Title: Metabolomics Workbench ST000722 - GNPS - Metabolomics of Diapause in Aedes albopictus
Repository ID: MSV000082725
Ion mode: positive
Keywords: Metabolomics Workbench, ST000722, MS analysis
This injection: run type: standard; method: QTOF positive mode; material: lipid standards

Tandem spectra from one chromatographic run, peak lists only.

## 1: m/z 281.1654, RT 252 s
151.0277 Th / 100, 150.0265 Th / 79, 149.0222 Th / 57, 281.1624 Th / 33, 207.0923 Th / 22, 121.0286 Th / 6, 206.0815 Th / 6, 122.0344 Th / 4, 205.0872 Th / 3

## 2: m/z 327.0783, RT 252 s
327.0796 Th / 100, 250.9952 Th / 29, 215.0233 Th / 11, 251.0482 Th / 10, 174.9916 Th / 9, 98.9812 Th / 7, 152.0619 Th / 6, 233.0313 Th / 6, 153.0706 Th / 4, 229.1050 Th / 4, 310.2350 Th / 4, 168.0512 Th / 4, 98.9891 Th / 4, 251.0316 Th / 3

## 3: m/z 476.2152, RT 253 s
476.2146 Th / 100, 459.2901 Th / 45, 207.0393 Th / 43, 161.0927 Th / 36, 435.2971 Th / 35, 147.0797 Th / 35, 295.0986 Th / 33, 369.1271 Th / 24, 86.0743 Th / 17, 281.0499 Th / 16, 313.1149 Th / 11, 441.3147 Th / 9, 297.1019 Th / 7, 147.0706 Th / 5

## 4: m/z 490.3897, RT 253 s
490.3878 Th / 100, 100.1132 Th / 56, 455.3497 Th / 9, 83.0873 Th / 9, 149.0204 Th / 6, 402.0052 Th / 4, 391.2935 Th / 3, 313.2641 Th / 3, 55.0588 Th / 2, 151.0769 Th / 2

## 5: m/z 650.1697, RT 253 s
650.1677 Th / 100, 477.0473 Th / 83, 539.0609 Th / 67, 135.0602 Th / 55, 388.9831 Th / 41, 326.9671 Th / 39, 555.0784 Th / 35, 555.1064 Th / 31, 539.0176 Th / 30, 197.0748 Th / 21, 633.1124 Th / 18, 633.1570 Th / 17, 464.9885 Th / 16, 539.0934 Th / 13

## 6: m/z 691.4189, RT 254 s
413.2644 Th / 100, 301.1385 Th / 32, 691.4155 Th / 28

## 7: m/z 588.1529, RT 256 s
477.0537 Th / 100, 588.1555 Th / 94, 326.9651 Th / 75, 415.0382 Th / 63, 493.0804 Th / 50, 135.0618 Th / 36, 403.0359 Th / 23, 553.1136 Th / 16, 481.0747 Th / 13, 465.0439 Th / 12, 388.9827 Th / 12, 481.0953 Th / 7, 571.1373 Th / 6, 73.0472 Th / 5

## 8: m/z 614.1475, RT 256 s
614.1426 Th / 100, 579.1021 Th / 88, 475.0064 Th / 36, 597.1255 Th / 30, 415.0408 Th / 29, 400.9839 Th / 23, 281.0505 Th / 20, 489.0583 Th / 17, 563.0626 Th / 17, 505.0953 Th / 17, 223.0632 Th / 17, 357.0554 Th / 13, 489.0771 Th / 12, 341.0204 Th / 11

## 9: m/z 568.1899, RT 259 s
568.1889 Th / 100, 371.1004 Th / 89, 519.1382 Th / 78, 281.0503 Th / 66, 355.0689 Th / 66, 237.0786 Th / 42, 503.1048 Th / 28, 266.9980 Th / 17, 223.0625 Th / 16, 415.0361 Th / 13, 341.0170 Th / 13, 297.0804 Th / 8, 326.9625 Th / 7, 207.0324 Th / 7

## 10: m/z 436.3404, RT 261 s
436.3375 Th / 100, 149.0254 Th / 29, 391.2758 Th / 24, 377.1240 Th / 13, 376.2860 Th / 7, 419.3270 Th / 7, 261.1518 Th / 6, 419.3079 Th / 6, 395.3035 Th / 6, 167.0321 Th / 4, 93.0732 Th / 3, 419.3829 Th / 2, 279.1665 Th / 2

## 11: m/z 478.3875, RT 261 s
88.1132 Th / 100, 478.3880 Th / 87, 371.1014 Th / 15, 355.0707 Th / 13, 281.0508 Th / 10, 223.0641 Th / 5, 297.0800 Th / 5, 266.9965 Th / 4, 207.0314 Th / 4, 221.0835 Th / 3, 88.0765 Th / 3

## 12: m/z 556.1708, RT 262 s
556.1681 Th / 100, 281.0503 Th / 69, 371.0990 Th / 58, 223.0623 Th / 49, 355.0698 Th / 44, 297.0812 Th / 40, 207.0313 Th / 26, 267.0002 Th / 15, 299.0776 Th / 11, 225.0589 Th / 11, 265.0261 Th / 4, 317.0947 Th / 4, 539.1422 Th / 4, 243.0733 Th / 4

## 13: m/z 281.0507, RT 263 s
281.0501 Th / 100, 151.0277 Th / 27, 265.0189 Th / 24, 150.0267 Th / 23, 248.9884 Th / 21, 149.0227 Th / 16, 207.0921 Th / 5, 190.9998 Th / 3, 205.0168 Th / 3, 206.0886 Th / 3, 207.0311 Th / 2, 73.0473 Th / 2, 205.0856 Th / 1, 121.0275 Th / 1

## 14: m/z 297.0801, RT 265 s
149.0229 Th / 100, 150.0261 Th / 89, 280.1618 Th / 35, 206.0880 Th / 24, 205.0854 Th / 10, 281.0481 Th / 9, 121.0274 Th / 4, 297.0783 Th / 4, 279.1633 Th / 3, 265.0268 Th / 3, 122.0303 Th / 2

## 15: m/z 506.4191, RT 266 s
506.4194 Th / 100, 88.1130 Th / 60, 489.3130 Th / 46, 377.1871 Th / 32, 433.2521 Th / 13, 177.1249 Th / 12, 281.0454 Th / 10, 401.9984 Th / 8, 401.9800 Th / 8, 157.1208 Th / 5, 433.2320 Th / 5, 116.1420 Th / 5, 147.0624 Th / 4, 283.0511 Th / 4

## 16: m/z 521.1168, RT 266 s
281.0521 Th / 100, 223.0635 Th / 71, 207.0313 Th / 42, 521.1166 Th / 28, 299.0614 Th / 12, 297.0772 Th / 8, 503.1009 Th / 8, 415.0236 Th / 6, 209.0102 Th / 3, 191.0007 Th / 3, 225.0366 Th / 3

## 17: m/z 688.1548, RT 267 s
355.0665 Th / 100, 653.1090 Th / 53, 653.1371 Th / 51, 415.0360 Th / 38, 281.0463 Th / 30, 563.0717 Th / 28, 671.1133 Th / 27, 429.0907 Th / 25, 505.0785 Th / 25, 475.0012 Th / 24, 671.1417 Th / 21, 400.9846 Th / 20, 341.0158 Th / 18, 221.0905 Th / 15

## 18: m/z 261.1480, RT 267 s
98.9765 Th / 100, 141.0059 Th / 45, 99.9770 Th / 37, 159.9921 Th / 35, 201.0874 Th / 32, 243.1199 Th / 30, 160.0334 Th / 23, 159.0363 Th / 18, 139.9971 Th / 13, 244.1951 Th / 9, 201.0298 Th / 8, 158.9926 Th / 7, 71.9556 Th / 2

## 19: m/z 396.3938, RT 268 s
59.0623 Th / 100, 396.3924 Th / 96, 118.0836 Th / 9, 338.3353 Th / 5, 88.1129 Th / 3, 118.1212 Th / 3, 295.1473 Th / 3

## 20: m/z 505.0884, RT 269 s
400.9846 Th / 100, 489.0492 Th / 60, 505.0822 Th / 24, 283.0602 Th / 24, 282.0487 Th / 20, 417.0369 Th / 13, 489.0689 Th / 10, 384.9547 Th / 9, 326.9604 Th / 9, 281.0476 Th / 6, 265.0220 Th / 6, 426.8702 Th / 6, 415.8416 Th / 5, 115.0921 Th / 5

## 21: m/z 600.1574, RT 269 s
400.9852 Th / 100, 489.0545 Th / 89, 600.1573 Th / 52, 505.0839 Th / 49, 415.0326 Th / 23, 223.0639 Th / 21, 343.0656 Th / 11, 565.0746 Th / 10, 207.0296 Th / 9, 477.0561 Th / 9, 493.0772 Th / 7, 147.0642 Th / 6, 326.9654 Th / 6, 583.0829 Th / 5

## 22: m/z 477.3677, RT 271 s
477.3700 Th / 100, 59.0628 Th / 31, 436.2883 Th / 6, 431.2708 Th / 3, 326.9755 Th / 3, 388.9804 Th / 2, 376.2865 Th / 2, 149.0260 Th / 2, 271.0937 Th / 2, 86.0751 Th / 2, 460.2662 Th / 1, 460.2995 Th / 1, 436.3256 Th / 1, 356.9361 Th / 1

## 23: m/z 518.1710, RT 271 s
501.1439 Th / 100, 518.1682 Th / 67, 485.1193 Th / 42, 341.0210 Th / 30, 429.0820 Th / 29, 207.0312 Th / 26, 159.0641 Th / 24, 381.2951 Th / 21, 326.9696 Th / 21, 485.1000 Th / 19, 360.3213 Th / 13, 415.0462 Th / 12, 483.3617 Th / 12, 263.0591 Th / 12

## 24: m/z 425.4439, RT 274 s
88.1125 Th / 100, 425.4378 Th / 22, 88.0759 Th / 13, 375.2817 Th / 5

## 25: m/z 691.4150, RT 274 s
413.2657 Th / 100, 301.1405 Th / 31, 691.4157 Th / 27

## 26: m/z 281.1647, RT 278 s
151.0272 Th / 100, 150.0265 Th / 77, 149.0230 Th / 51, 207.0926 Th / 23, 265.0225 Th / 23, 281.1651 Th / 22, 248.9874 Th / 16, 121.0238 Th / 7, 206.0873 Th / 6, 205.0183 Th / 5, 205.0827 Th / 5, 123.0357 Th / 5, 207.1081 Th / 3, 249.0018 Th / 3

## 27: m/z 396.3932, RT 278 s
59.0625 Th / 100, 396.3938 Th / 100, 118.0860 Th / 4, 335.9041 Th / 3, 88.1162 Th / 3

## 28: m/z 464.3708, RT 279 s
464.3761 Th / 100, 74.0978 Th / 59, 447.4051 Th / 28, 429.0866 Th / 6, 447.3227 Th / 4, 326.9727 Th / 4, 447.3659 Th / 3, 431.0742 Th / 3, 343.0123 Th / 3, 102.1288 Th / 2, 431.0991 Th / 2, 207.0338 Th / 1, 88.1125 Th / 1

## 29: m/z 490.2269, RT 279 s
161.0944 Th / 100, 100.1141 Th / 99, 490.2306 Th / 98, 295.1069 Th / 43, 401.9803 Th / 19, 455.1815 Th / 18, 313.1159 Th / 17, 401.9939 Th / 14, 83.0866 Th / 7, 207.0343 Th / 7, 133.0631 Th / 7, 400.9854 Th / 7, 383.1509 Th / 6, 317.1101 Th / 6

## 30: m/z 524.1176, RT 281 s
524.1226 Th / 100, 282.0524 Th / 67, 283.0472 Th / 59, 284.0562 Th / 58, 223.0646 Th / 49, 506.1127 Th / 43, 431.0749 Th / 40, 207.0335 Th / 34, 225.0564 Th / 32, 224.0641 Th / 28, 226.0594 Th / 27, 447.1314 Th / 26, 281.0523 Th / 22, 209.0227 Th / 21

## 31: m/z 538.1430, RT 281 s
281.0509 Th / 100, 521.1176 Th / 96, 223.0636 Th / 67, 538.1416 Th / 52, 503.1033 Th / 34, 207.0320 Th / 27, 297.0822 Th / 14, 415.0362 Th / 11, 400.9845 Th / 11, 299.0622 Th / 11, 326.9642 Th / 5, 341.0169 Th / 5, 147.0654 Th / 5, 489.0523 Th / 3

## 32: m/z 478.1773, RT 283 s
88.1128 Th / 100, 281.0502 Th / 29, 355.0702 Th / 17, 371.1017 Th / 16, 266.9979 Th / 6, 478.1732 Th / 5, 265.0188 Th / 3, 297.0849 Th / 2

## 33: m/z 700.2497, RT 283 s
700.2504 Th / 100, 355.0702 Th / 68, 371.1013 Th / 23, 593.1478 Th / 19, 281.0505 Th / 16, 415.0330 Th / 12, 593.1685 Th / 9, 503.1051 Th / 8, 161.0956 Th / 8, 400.9834 Th / 7, 221.0837 Th / 7, 267.0013 Th / 7, 577.1134 Th / 5, 519.1404 Th / 4

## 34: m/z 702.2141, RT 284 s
371.0995 Th / 100, 429.0866 Th / 89, 355.0685 Th / 86, 445.1180 Th / 73, 702.2084 Th / 59, 341.0167 Th / 46, 281.0503 Th / 35, 223.0630 Th / 33, 667.1729 Th / 27, 297.0814 Th / 24, 266.9984 Th / 22, 207.0316 Th / 10, 519.1365 Th / 9, 315.0920 Th / 7

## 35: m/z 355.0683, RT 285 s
355.0695 Th / 100, 338.3398 Th / 48, 266.9985 Th / 39, 250.9676 Th / 9, 73.0482 Th / 8, 321.3159 Th / 7, 303.3013 Th / 3, 268.9774 Th / 2, 285.0119 Th / 1, 97.0997 Th / 1, 177.1654 Th / 1, 83.0858 Th / 1, 295.1884 Th / 1, 339.0370 Th / 1

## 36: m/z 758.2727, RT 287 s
758.2683 Th / 100, 74.0971 Th / 11, 71.0616 Th / 8, 723.1594 Th / 4, 723.2152 Th / 3, 281.0488 Th / 3, 341.0211 Th / 2, 429.0930 Th / 2, 355.0702 Th / 2, 295.0965 Th / 1, 503.0952 Th / 1, 663.1192 Th / 1, 445.1071 Th / 1, 755.8118 Th / 1

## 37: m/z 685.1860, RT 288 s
429.0846 Th / 100, 371.1023 Th / 82, 355.0694 Th / 73, 341.0201 Th / 66, 445.1179 Th / 54, 667.1746 Th / 40, 281.0482 Th / 23, 223.0636 Th / 23, 622.9760 Th / 22, 430.0890 Th / 19, 207.0307 Th / 12, 266.9980 Th / 12, 297.0741 Th / 12, 221.0866 Th / 9

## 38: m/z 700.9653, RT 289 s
371.0991 Th / 100, 666.2097 Th / 61, 355.0708 Th / 47, 506.1122 Th / 46, 504.1346 Th / 30, 429.0787 Th / 28, 416.0465 Th / 21, 401.9937 Th / 20, 648.2012 Th / 17, 281.0376 Th / 17, 445.0927 Th / 14

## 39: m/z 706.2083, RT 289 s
706.2083 Th / 100, 357.0676 Th / 26, 373.0979 Th / 26, 431.0866 Th / 17, 447.1175 Th / 16, 671.1685 Th / 15, 433.0808 Th / 15, 449.1143 Th / 14, 375.0964 Th / 14, 359.0645 Th / 14, 343.0142 Th / 12, 358.0671 Th / 11, 374.0979 Th / 11, 432.0867 Th / 9

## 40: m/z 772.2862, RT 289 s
88.1131 Th / 100, 737.1971 Th / 50, 88.0767 Th / 17, 579.0942 Th / 12, 755.6008 Th / 10, 355.0630 Th / 10, 755.2090 Th / 8, 86.0729 Th / 8, 737.2298 Th / 8, 694.1349 Th / 6, 400.9869 Th / 4, 769.9534 Th / 3, 711.9329 Th / 3, 614.6988 Th / 3

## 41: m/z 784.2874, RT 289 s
784.2903 Th / 100, 611.0337 Th / 44, 460.9525 Th / 12, 100.1142 Th / 11, 673.0468 Th / 11, 689.0869 Th / 10, 522.9650 Th / 10, 724.1187 Th / 7, 677.0749 Th / 7, 135.0632 Th / 6, 599.0381 Th / 6, 767.1375 Th / 5, 677.1122 Th / 4, 197.0767 Th / 3

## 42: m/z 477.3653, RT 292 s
477.3707 Th / 100, 59.0626 Th / 25, 149.0225 Th / 1, 460.2853 Th / 1, 460.2939 Th / 1, 86.0733 Th / 1, 301.1371 Th / 1

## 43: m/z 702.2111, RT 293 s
702.2109 Th / 100, 355.0697 Th / 60, 371.1009 Th / 59, 445.1184 Th / 44, 429.0876 Th / 43, 341.0175 Th / 27, 281.0502 Th / 19, 223.0623 Th / 14, 667.1761 Th / 14, 266.9984 Th / 11, 297.0813 Th / 9, 519.1396 Th / 4, 207.0317 Th / 4, 315.0931 Th / 3

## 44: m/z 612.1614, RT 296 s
281.0514 Th / 100, 355.0702 Th / 100, 612.1620 Th / 88, 371.1003 Th / 43, 297.0826 Th / 42, 223.0629 Th / 23, 595.1366 Th / 23, 266.9991 Th / 13, 299.0621 Th / 11, 207.0320 Th / 11, 373.0797 Th / 6, 265.0196 Th / 3

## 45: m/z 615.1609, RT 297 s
615.1616 Th / 100, 358.0680 Th / 31, 357.0692 Th / 28, 283.0497 Th / 27, 282.0513 Th / 26, 356.0694 Th / 22, 598.1340 Th / 22, 281.0506 Th / 18, 284.0502 Th / 17, 374.0993 Th / 15, 299.0785 Th / 14, 373.0982 Th / 12, 300.0783 Th / 12, 355.0703 Th / 12

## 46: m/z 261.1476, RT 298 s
98.9763 Th / 100, 141.0042 Th / 79, 200.0567 Th / 50, 159.0320 Th / 45, 54.9898 Th / 40, 160.0325 Th / 34, 140.0015 Th / 32, 201.0601 Th / 25, 56.9687 Th / 20, 99.9806 Th / 13, 98.9861 Th / 13

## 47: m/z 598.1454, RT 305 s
598.1520 Th / 100, 489.0509 Th / 60, 400.9870 Th / 59, 281.0493 Th / 40, 341.0161 Th / 22, 581.1013 Th / 22, 415.0324 Th / 18, 491.0682 Th / 18, 223.0628 Th / 16, 355.0723 Th / 13, 474.9995 Th / 13, 297.0798 Th / 13, 563.0797 Th / 13, 431.0762 Th / 10

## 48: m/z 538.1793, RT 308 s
355.0686 Th / 100, 538.1765 Th / 76, 429.0873 Th / 64, 281.0498 Th / 51, 341.0174 Th / 34, 223.0637 Th / 21, 266.9988 Th / 20, 207.0315 Th / 15, 521.1193 Th / 13, 357.0850 Th / 12, 431.1029 Th / 10, 221.0835 Th / 9, 371.1026 Th / 8, 297.0812 Th / 7

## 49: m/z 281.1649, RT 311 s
151.0282 Th / 100, 150.0261 Th / 81, 149.0232 Th / 64, 281.1617 Th / 29, 207.0917 Th / 19, 121.0277 Th / 10, 248.9859 Th / 6, 206.0892 Th / 6, 205.0839 Th / 3, 265.0225 Th / 3, 265.0089 Th / 3, 98.9781 Th / 2

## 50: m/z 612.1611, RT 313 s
281.0512 Th / 100, 355.0700 Th / 71, 297.0820 Th / 60, 612.1628 Th / 57, 595.1348 Th / 24, 223.0633 Th / 22, 207.0319 Th / 12, 299.0606 Th / 9, 373.0794 Th / 8, 266.9995 Th / 5, 371.1017 Th / 5, 265.0204 Th / 3

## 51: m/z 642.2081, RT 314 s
642.2092 Th / 100, 355.0683 Th / 77, 371.1021 Th / 48, 593.1537 Th / 20, 237.0776 Th / 19, 281.0495 Th / 17, 445.1210 Th / 17, 266.9987 Th / 16, 341.0159 Th / 13, 429.0882 Th / 12, 223.0621 Th / 6, 297.0821 Th / 6, 607.1550 Th / 3, 577.1339 Th / 3

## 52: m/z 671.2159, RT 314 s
671.2116 Th / 100, 59.0638 Th / 17, 393.2859 Th / 9, 393.3076 Th / 7, 301.1516 Th / 3, 524.4509 Th / 2, 482.3833 Th / 1

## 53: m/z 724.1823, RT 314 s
724.1867 Th / 100, 400.9822 Th / 76, 551.0696 Th / 52, 463.0023 Th / 43, 539.0604 Th / 37, 135.0614 Th / 22, 551.0250 Th / 16, 629.1256 Th / 10, 384.9505 Th / 9, 689.1424 Th / 8, 629.1016 Th / 7, 388.9888 Th / 6, 197.0780 Th / 5, 388.9764 Th / 5

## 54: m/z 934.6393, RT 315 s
934.6352 Th / 100, 749.4152 Th / 23, 693.3575 Th / 12, 527.2978 Th / 10, 731.4093 Th / 8, 637.2998 Th / 8, 805.4856 Th / 6, 581.2360 Th / 6, 471.2353 Th / 5, 675.3458 Th / 4, 415.1730 Th / 4, 619.2859 Th / 3, 563.2251 Th / 3, 639.4197 Th / 2

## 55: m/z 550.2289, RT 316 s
161.0954 Th / 100, 355.0714 Th / 68, 281.0545 Th / 34, 283.0636 Th / 29, 443.1434 Th / 22, 266.9998 Th / 21, 533.2178 Th / 21, 133.0646 Th / 14, 147.0824 Th / 14, 369.1205 Th / 13, 490.2574 Th / 13, 163.1103 Th / 12, 221.0834 Th / 11, 267.0375 Th / 11

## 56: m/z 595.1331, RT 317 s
281.0508 Th / 100, 355.0690 Th / 74, 297.0828 Th / 51, 595.1368 Th / 39, 223.0646 Th / 17, 371.1018 Th / 9, 299.0621 Th / 9, 207.0334 Th / 8, 267.0002 Th / 7, 373.0765 Th / 5, 265.0217 Th / 2

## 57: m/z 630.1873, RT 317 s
630.1890 Th / 100, 371.1010 Th / 58, 355.0684 Th / 50, 223.0622 Th / 19, 281.0529 Th / 17, 267.0012 Th / 9, 207.0320 Th / 8, 357.0674 Th / 6, 297.0826 Th / 6, 352.3643 Th / 5, 445.1223 Th / 4, 373.1094 Th / 4, 299.0764 Th / 3, 356.0680 Th / 3

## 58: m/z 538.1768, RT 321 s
429.0885 Th / 100, 355.0687 Th / 83, 341.0509 Th / 74, 538.1794 Th / 69, 341.0193 Th / 51, 281.0517 Th / 38, 431.1046 Th / 36, 266.9999 Th / 34, 357.0834 Th / 18, 371.1029 Th / 15, 267.0330 Th / 15, 223.0625 Th / 10, 415.0662 Th / 7, 73.0478 Th / 6

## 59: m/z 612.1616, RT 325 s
612.1616 Th / 100, 355.0693 Th / 70, 281.0506 Th / 68, 297.0815 Th / 38, 223.0629 Th / 19, 595.1350 Th / 15, 371.1001 Th / 10, 207.0315 Th / 10, 266.9987 Th / 7, 299.0609 Th / 6, 373.0801 Th / 5, 505.0861 Th / 5, 400.9836 Th / 3, 489.0533 Th / 2

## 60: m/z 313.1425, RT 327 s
149.0223 Th / 100, 91.0543 Th / 81, 313.1439 Th / 47, 205.0835 Th / 35, 239.0677 Th / 8, 65.0412 Th / 4, 296.1817 Th / 3, 296.1997 Th / 2, 263.2397 Th / 2

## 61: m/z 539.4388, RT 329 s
539.4360 Th / 100, 59.0626 Th / 32, 522.3997 Th / 21, 522.4290 Th / 15, 282.0508 Th / 11, 224.0729 Th / 10, 522.1324 Th / 10, 283.0479 Th / 6, 223.0633 Th / 6, 261.1084 Th / 5, 88.1131 Th / 5, 252.1219 Th / 4, 355.0802 Th / 4, 479.2348 Th / 3

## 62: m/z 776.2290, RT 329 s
371.1003 Th / 100, 355.0692 Th / 67, 445.1191 Th / 66, 429.0879 Th / 65, 776.2300 Th / 62, 503.1063 Th / 48, 281.0506 Th / 46, 741.1946 Th / 42, 341.0174 Th / 34, 297.0822 Th / 24, 223.0633 Th / 22, 519.1381 Th / 20, 266.9988 Th / 17, 389.1112 Th / 11

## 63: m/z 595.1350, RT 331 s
355.0714 Th / 100, 281.0525 Th / 85, 297.0838 Th / 38, 595.1290 Th / 37, 223.0654 Th / 30, 266.9958 Th / 25, 299.0724 Th / 15, 207.0331 Th / 13, 371.0984 Th / 9, 373.0855 Th / 8, 280.1691 Th / 7, 357.0658 Th / 6, 299.0566 Th / 6, 342.0086 Th / 4

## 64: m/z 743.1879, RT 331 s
743.1913 Th / 100, 505.1034 Th / 73, 281.0519 Th / 57, 283.0489 Th / 32, 429.0848 Th / 28, 282.0512 Th / 26, 503.1166 Th / 24, 355.0689 Th / 23, 431.0829 Th / 21, 341.0210 Th / 19, 504.1025 Th / 16, 357.0742 Th / 16, 417.0311 Th / 14, 343.0126 Th / 11

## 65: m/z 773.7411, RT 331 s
756.5607 Th / 100, 429.0773 Th / 63, 429.0964 Th / 38, 391.2848 Th / 36, 415.0278 Th / 12, 281.0569 Th / 10

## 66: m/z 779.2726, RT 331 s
744.1940 Th / 100, 372.1024 Th / 83, 373.1002 Th / 82, 357.0684 Th / 71, 356.0711 Th / 70, 371.1012 Th / 61, 374.1004 Th / 59, 355.0698 Th / 55, 358.0691 Th / 52, 447.1182 Th / 50, 448.1185 Th / 50, 506.1056 Th / 46, 432.0874 Th / 44, 446.1206 Th / 43

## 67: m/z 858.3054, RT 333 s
858.3034 Th / 100, 100.1121 Th / 11, 685.0519 Th / 8, 534.9747 Th / 6, 798.1726 Th / 5, 596.9832 Th / 5, 798.1436 Th / 4, 685.0795 Th / 3, 596.9615 Th / 2, 763.0909 Th / 1, 353.0471 Th / 1, 97.0749 Th / 1, 599.0089 Th / 1, 355.0644 Th / 1

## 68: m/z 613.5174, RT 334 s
613.5178 Th / 100, 327.2884 Th / 11, 356.0702 Th / 4, 281.0496 Th / 4, 282.0526 Th / 3, 355.0692 Th / 3, 596.1365 Th / 3, 297.0822 Th / 2, 298.0825 Th / 2, 223.0634 Th / 2, 372.1044 Th / 1, 207.0322 Th / 1, 224.0655 Th / 1, 203.1789 Th / 1

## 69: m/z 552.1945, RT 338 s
355.0704 Th / 100, 281.0509 Th / 57, 552.1960 Th / 44, 371.1017 Th / 43, 445.1190 Th / 40, 267.0004 Th / 15, 429.0872 Th / 14, 341.0195 Th / 11, 221.0829 Th / 6, 297.0831 Th / 2

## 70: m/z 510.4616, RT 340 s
510.4627 Th / 100, 59.0631 Th / 21, 469.3292 Th / 13, 452.4136 Th / 5, 184.0703 Th / 4, 493.4058 Th / 3, 493.4826 Th / 3, 475.4500 Th / 3, 223.0992 Th / 2, 409.2713 Th / 2, 493.3744 Th / 1, 475.3803 Th / 1, 181.0780 Th / 1, 409.2549 Th / 1

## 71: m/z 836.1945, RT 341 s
836.1951 Th / 100, 801.1636 Th / 41, 355.0671 Th / 20, 563.0782 Th / 14, 371.1006 Th / 11, 429.0852 Th / 9, 579.1075 Th / 8, 653.1324 Th / 7, 489.0597 Th / 6, 415.0416 Th / 6, 475.0050 Th / 5, 505.0804 Th / 4, 341.0194 Th / 4, 281.0535 Th / 4

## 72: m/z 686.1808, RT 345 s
355.0694 Th / 100, 686.1813 Th / 97, 371.1008 Th / 79, 281.0503 Th / 24, 429.0873 Th / 18, 266.9975 Th / 17, 341.0170 Th / 12, 223.0625 Th / 11, 445.1185 Th / 8, 297.0819 Th / 8, 207.0307 Th / 4, 373.0798 Th / 3, 669.1518 Th / 2

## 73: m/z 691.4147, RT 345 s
413.2643 Th / 100, 301.1403 Th / 30, 691.4197 Th / 25, 358.0693 Th / 7, 374.1025 Th / 7, 357.0676 Th / 5, 373.1009 Th / 4, 359.0676 Th / 4, 372.1015 Th / 3, 356.0718 Th / 3, 360.0703 Th / 3, 376.1010 Th / 3, 375.0927 Th / 3

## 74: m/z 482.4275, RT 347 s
482.4280 Th / 100, 441.2941 Th / 21, 441.3101 Th / 14, 59.0623 Th / 14, 465.3711 Th / 11, 464.3766 Th / 11, 447.4118 Th / 10, 212.1312 Th / 6, 465.4357 Th / 5, 88.1104 Th / 4, 447.4392 Th / 3, 130.0480 Th / 3, 119.0984 Th / 2, 465.4113 Th / 2

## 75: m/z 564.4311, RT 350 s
564.4288 Th / 100, 547.3981 Th / 73, 120.9950 Th / 19, 193.0159 Th / 15, 361.2049 Th / 14, 289.1844 Th / 14, 379.2182 Th / 14, 285.1620 Th / 9, 547.5101 Th / 7, 547.4314 Th / 6, 379.1995 Th / 5, 102.9839 Th / 4, 417.3318 Th / 4, 286.1689 Th / 4

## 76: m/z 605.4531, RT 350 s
605.4545 Th / 100, 59.0606 Th / 5, 301.1364 Th / 1

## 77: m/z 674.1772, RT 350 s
674.1778 Th / 100, 489.0596 Th / 26, 400.9803 Th / 22, 657.1492 Th / 18, 281.0490 Th / 16, 475.0012 Th / 15, 355.0690 Th / 14, 579.1075 Th / 14, 357.0605 Th / 12, 567.1113 Th / 11, 207.0304 Th / 11, 565.0685 Th / 10, 371.0908 Th / 10, 563.0858 Th / 10

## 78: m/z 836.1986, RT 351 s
836.1998 Th / 100, 801.1644 Th / 36, 579.0954 Th / 23, 355.0658 Th / 23, 563.0742 Th / 21, 371.1002 Th / 20, 429.0907 Th / 18, 400.9833 Th / 16, 653.1328 Th / 14, 505.0948 Th / 10, 415.0312 Th / 9, 474.9999 Th / 8, 637.1006 Th / 8, 341.0176 Th / 7

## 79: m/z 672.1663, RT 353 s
672.1626 Th / 100, 355.0681 Th / 35, 281.0495 Th / 17, 563.0662 Th / 16, 415.0327 Th / 14, 489.0545 Th / 11, 371.1033 Th / 10, 341.0181 Th / 9, 474.9997 Th / 9, 400.9790 Th / 8, 357.0639 Th / 8, 266.9973 Th / 5, 223.0631 Th / 5, 509.4523 Th / 4

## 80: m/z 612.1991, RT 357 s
500.2416 Th / 100, 612.1910 Th / 81, 556.3046 Th / 74, 355.0700 Th / 36, 281.0514 Th / 34, 499.2361 Th / 20, 503.1033 Th / 19, 444.1750 Th / 19, 429.0892 Th / 18, 341.0204 Th / 14, 371.1006 Th / 13, 297.0803 Th / 12, 443.1764 Th / 11, 555.3040 Th / 11

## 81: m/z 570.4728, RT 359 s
570.4692 Th / 100, 493.3911 Th / 92, 535.4350 Th / 48, 223.0962 Th / 35, 535.4601 Th / 17, 241.1084 Th / 16, 102.1327 Th / 12, 503.4229 Th / 8, 102.1257 Th / 7, 195.1030 Th / 7, 195.0950 Th / 6, 167.0323 Th / 6, 535.4130 Th / 5, 119.0819 Th / 5

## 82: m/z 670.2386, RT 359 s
355.0679 Th / 100, 670.2332 Th / 89, 371.0993 Th / 21, 593.1477 Th / 20, 281.0521 Th / 16, 267.0028 Th / 14, 59.0639 Th / 12, 577.1054 Th / 11, 341.0259 Th / 10, 445.1247 Th / 10, 611.3760 Th / 7, 593.1713 Th / 7, 429.1015 Th / 6, 635.1829 Th / 5

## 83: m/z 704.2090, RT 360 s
704.2026 Th / 100, 371.0995 Th / 46, 355.0683 Th / 45, 445.1190 Th / 22, 429.0881 Th / 13, 341.0157 Th / 13, 281.0496 Th / 12, 223.0626 Th / 10, 266.9988 Th / 8, 297.0806 Th / 5, 207.0339 Th / 4, 225.0600 Th / 1

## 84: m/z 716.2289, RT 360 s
716.2248 Th / 100, 429.0872 Th / 34, 355.0699 Th / 28, 371.1016 Th / 25, 445.1185 Th / 17, 341.0171 Th / 16, 667.1779 Th / 11, 237.0788 Th / 11, 281.0513 Th / 9, 681.1933 Th / 9, 266.9982 Th / 5, 297.0835 Th / 4, 223.0649 Th / 3, 651.1392 Th / 2

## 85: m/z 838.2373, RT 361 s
838.2294 Th / 100, 803.1616 Th / 27, 356.0667 Th / 13, 355.0713 Th / 11, 431.0881 Th / 10, 357.0698 Th / 10, 429.0920 Th / 8, 371.1019 Th / 6, 372.0999 Th / 5, 281.0543 Th / 4, 430.0942 Th / 4, 373.1045 Th / 3, 341.0089 Th / 3, 565.0742 Th / 3

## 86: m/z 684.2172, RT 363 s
684.2173 Th / 100, 355.0692 Th / 77, 429.0860 Th / 16, 400.9761 Th / 15, 281.0446 Th / 15, 577.1315 Th / 14, 489.0592 Th / 13, 505.1024 Th / 12, 415.0291 Th / 12, 505.0901 Th / 11, 417.0506 Th / 8, 503.1011 Th / 8, 341.0167 Th / 8, 649.4802 Th / 7

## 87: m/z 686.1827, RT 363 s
355.0686 Th / 100, 371.0999 Th / 84, 686.1791 Th / 53, 281.0506 Th / 29, 266.9985 Th / 19, 223.0630 Th / 16, 429.0871 Th / 16, 297.0816 Th / 13, 373.0799 Th / 7, 207.0318 Th / 6, 341.0164 Th / 6, 669.1515 Th / 5, 447.0964 Th / 3

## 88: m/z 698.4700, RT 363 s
698.4618 Th / 100, 88.1125 Th / 11, 505.1045 Th / 5, 161.0941 Th / 2, 431.0669 Th / 2, 417.0285 Th / 2, 283.0527 Th / 2, 281.0471 Th / 2, 681.4586 Th / 1, 415.0358 Th / 1, 681.4333 Th / 1, 283.0389 Th / 1, 611.3647 Th / 1, 583.5392 Th / 1

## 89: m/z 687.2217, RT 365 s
356.0705 Th / 100, 355.0696 Th / 86, 372.1017 Th / 68, 371.1008 Th / 54, 281.0508 Th / 36, 282.0515 Th / 29, 430.0888 Th / 25, 223.0630 Th / 21, 297.0819 Th / 16, 298.0827 Th / 13, 429.0876 Th / 13, 266.9988 Th / 13, 224.0637 Th / 11, 670.1537 Th / 11

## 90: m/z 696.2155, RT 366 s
503.1088 Th / 100, 281.0515 Th / 77, 679.4405 Th / 47, 581.5408 Th / 25, 415.0351 Th / 23, 623.3837 Th / 11, 661.4391 Th / 11, 159.1166 Th / 10, 341.0206 Th / 10, 326.9694 Th / 9, 679.2173 Th / 7, 581.5129 Th / 7, 364.1745 Th / 7, 679.5174 Th / 7

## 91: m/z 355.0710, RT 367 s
355.0677 Th / 100, 266.9985 Th / 47, 338.3415 Th / 25, 73.0490 Th / 9, 250.9660 Th / 9, 321.3134 Th / 5, 149.0235 Th / 4, 294.9246 Th / 3, 165.0687 Th / 2, 268.9817 Th / 2, 234.8999 Th / 2, 267.0350 Th / 1
